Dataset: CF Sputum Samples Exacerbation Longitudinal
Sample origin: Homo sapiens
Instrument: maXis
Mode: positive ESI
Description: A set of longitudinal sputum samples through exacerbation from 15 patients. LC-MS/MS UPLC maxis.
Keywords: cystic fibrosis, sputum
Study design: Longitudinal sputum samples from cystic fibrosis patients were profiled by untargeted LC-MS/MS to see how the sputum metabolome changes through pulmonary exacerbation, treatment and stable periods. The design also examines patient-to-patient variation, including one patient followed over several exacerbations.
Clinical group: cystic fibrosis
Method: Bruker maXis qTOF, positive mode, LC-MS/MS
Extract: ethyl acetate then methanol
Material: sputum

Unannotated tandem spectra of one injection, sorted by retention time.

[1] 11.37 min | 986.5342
209.122 (23.9)
226.956 (100.0)
239.874 (22.1)
283.120 (21.6)
294.939 (29.6)
304.981 (24.4)
325.103 (19.7)
336.927 (39.9)
421.254 (21.6)
430.929 (26.8)
511.904 (28.6)
515.883 (21.6)
537.942 (29.1)
544.479 (23.0)
556.879 (20.2)
566.899 (31.0)
578.371 (34.7)
579.918 (22.5)
598.847 (23.5)
641.126 (23.5)
644.895 (19.7)
687.792 (23.9)
692.813 (23.9)
713.078 (25.3)
736.826 (23.9)
757.547 (39.9)
761.781 (22.5)
773.548 (20.2)
782.570 (86.9)
783.569 (29.6)
783.590 (36.6)
834.103 (21.6)
850.579 (32.4)
852.609 (23.5)
944.969 (25.8)
978.773 (20.2)

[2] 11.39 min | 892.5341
158.968 (44.0)
174.944 (21.4)
226.954 (100.0)
227.956 (17.9)
270.014 (24.2)
294.941 (20.2)
315.006 (23.8)
352.894 (18.2)
354.893 (18.2)
362.935 (31.3)
366.920 (27.0)
370.899 (28.6)
377.977 (18.7)
420.883 (18.7)
430.933 (36.1)
448.333 (23.4)
465.214 (19.4)
486.928 (20.6)
487.930 (20.2)
519.342 (20.6)
559.291 (18.2)
567.889 (18.7)
605.925 (20.2)
609.885 (21.8)
610.898 (22.2)
623.908 (21.4)
697.473 (20.6)
704.912 (18.7)
735.897 (21.0)
756.538 (30.2)
756.573 (70.7)
757.550 (59.5)
757.672 (22.6)
758.588 (31.0)
782.565 (26.6)
783.576 (33.7)

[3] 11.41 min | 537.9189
95.086 (23.6)
129.989 (100.0)
130.996 (22.1)
137.055 (19.1)
158.966 (23.6)
159.970 (12.4)
196.989 (18.3)
197.977 (34.8)
198.957 (37.8)
200.956 (81.6)
219.004 (17.6)
220.923 (17.6)
226.956 (47.9)
245.124 (20.2)
256.266 (13.9)
265.969 (22.5)
282.280 (22.5)
282.303 (18.3)
284.289 (13.5)
296.334 (13.1)
317.923 (13.5)
322.853 (18.0)
330.895 (23.6)
370.972 (19.5)
403.154 (11.2)
407.903 (10.9)
431.243 (13.9)
441.227 (15.7)
456.796 (15.4)
466.868 (21.4)
507.308 (15.4)
512.800 (16.9)
522.517 (17.6)
524.503 (12.7)
535.342 (16.1)
535.411 (17.6)

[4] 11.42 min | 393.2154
108.092 (3.9)
124.092 (28.6)
134.098 (27.3)
149.023 (32.5)
188.977 (16.9)
199.064 (36.4)
373.175 (26.0)
391.215 (18.8)
393.215 (100.0)

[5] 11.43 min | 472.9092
116.055 (43.6)
129.990 (75.2)
135.006 (92.3)
141.052 (53.9)
146.982 (30.8)
158.968 (100.0)
166.982 (47.0)
172.116 (34.2)
173.122 (48.7)
178.040 (41.0)
179.064 (25.6)
200.963 (56.4)
206.054 (53.9)
226.959 (41.9)
243.932 (29.1)
263.155 (52.1)
270.986 (44.4)
293.214 (34.2)
295.115 (37.6)
340.169 (31.6)
362.125 (26.5)
370.175 (23.1)
403.289 (33.3)
421.859 (28.2)
425.160 (32.5)
429.294 (48.7)
437.231 (42.7)
471.331 (51.3)
471.361 (47.9)

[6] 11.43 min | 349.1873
134.098 (18.9)
135.006 (18.0)
150.128 (17.0)
211.092 (35.0)
213.011 (23.8)
216.048 (29.6)
232.061 (22.8)
304.127 (19.4)
347.220 (35.0)
347.253 (26.7)
349.185 (100.0)

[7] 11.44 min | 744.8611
109.102 (17.9)
129.989 (13.4)
135.001 (20.5)
136.011 (14.2)
146.986 (17.0)
175.954 (14.2)
184.076 (53.1)
200.952 (48.3)
202.952 (20.7)
203.244 (13.6)
208.958 (13.6)
226.956 (100.0)
266.270 (21.0)
266.972 (18.8)
267.269 (15.1)
270.981 (13.9)
323.300 (17.9)
334.005 (16.5)
336.931 (24.7)
339.289 (23.6)
388.955 (15.3)
404.924 (46.0)
405.924 (15.1)
413.250 (15.1)
430.825 (18.5)
430.914 (24.1)
444.939 (14.5)
469.926 (17.9)
472.909 (26.1)
494.131 (15.6)
537.916 (15.6)
603.556 (14.2)
604.535 (18.8)
605.558 (98.9)
606.561 (57.7)
607.573 (13.6)

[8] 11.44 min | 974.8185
158.968 (19.1)
216.933 (18.1)
226.955 (98.6)
294.946 (33.3)
362.929 (36.8)
363.924 (16.3)
430.919 (100.0)
431.922 (18.1)
439.147 (14.9)
469.930 (14.2)
488.885 (14.2)
498.906 (37.2)
502.898 (18.4)
537.919 (14.6)
541.919 (18.4)
545.892 (17.4)
566.892 (95.1)
567.897 (17.0)
568.881 (20.8)
581.923 (19.1)
634.891 (44.8)
635.810 (15.3)
659.947 (16.7)
697.476 (19.1)
702.849 (60.4)
725.487 (15.3)
734.607 (15.6)
745.766 (14.6)
761.841 (19.1)
782.579 (23.3)
796.819 (29.2)
814.272 (18.8)
826.825 (14.6)
830.807 (17.4)
840.506 (17.0)
851.592 (14.9)

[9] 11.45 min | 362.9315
90.975 (31.3)
122.094 (33.8)
158.966 (100.0)
159.052 (10.2)
199.092 (27.7)
226.952 (72.3)
227.972 (36.8)
230.064 (22.3)
232.076 (26.5)
240.059 (33.1)
242.062 (20.5)
277.111 (23.5)
347.179 (10.8)

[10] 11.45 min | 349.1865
177.128 (18.0)
230.064 (18.3)
334.165 (17.7)
347.197 (14.2)
349.190 (100.0)

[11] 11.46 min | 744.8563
90.977 (17.4)
129.991 (15.9)
135.008 (20.7)
158.965 (18.2)
184.075 (48.5)
184.179 (15.9)
200.956 (21.9)
226.953 (28.9)
270.986 (21.9)
294.941 (17.8)
311.010 (22.6)
336.933 (87.4)
362.935 (41.1)
381.296 (19.3)
401.948 (16.7)
404.917 (71.5)
430.918 (45.2)
453.870 (20.4)
472.912 (57.8)
473.905 (33.0)
474.944 (53.3)
494.547 (18.5)
498.903 (33.7)
534.845 (18.9)
537.929 (27.8)
540.901 (44.8)
541.924 (22.6)
563.563 (17.0)
605.559 (100.0)
606.562 (32.6)
607.592 (17.0)
635.840 (15.9)
650.848 (19.6)
673.890 (19.3)
676.880 (22.6)
692.497 (18.9)

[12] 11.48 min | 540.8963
90.977 (16.6)
106.955 (25.8)
129.991 (12.9)
132.985 (15.9)
135.005 (100.0)
150.126 (12.5)
158.965 (24.7)
160.973 (33.2)
180.963 (12.5)
197.976 (15.9)
200.954 (93.8)
203.889 (10.0)
231.022 (19.9)
254.279 (23.6)
265.967 (20.3)
268.943 (20.3)
270.325 (22.1)
270.981 (19.6)
282.283 (17.0)
282.318 (15.5)
284.296 (14.8)
311.010 (13.3)
336.932 (14.0)
402.127 (12.5)
420.858 (19.6)
434.891 (15.5)
444.309 (25.5)
475.278 (19.6)
506.855 (12.2)
520.567 (11.8)
539.332 (22.9)
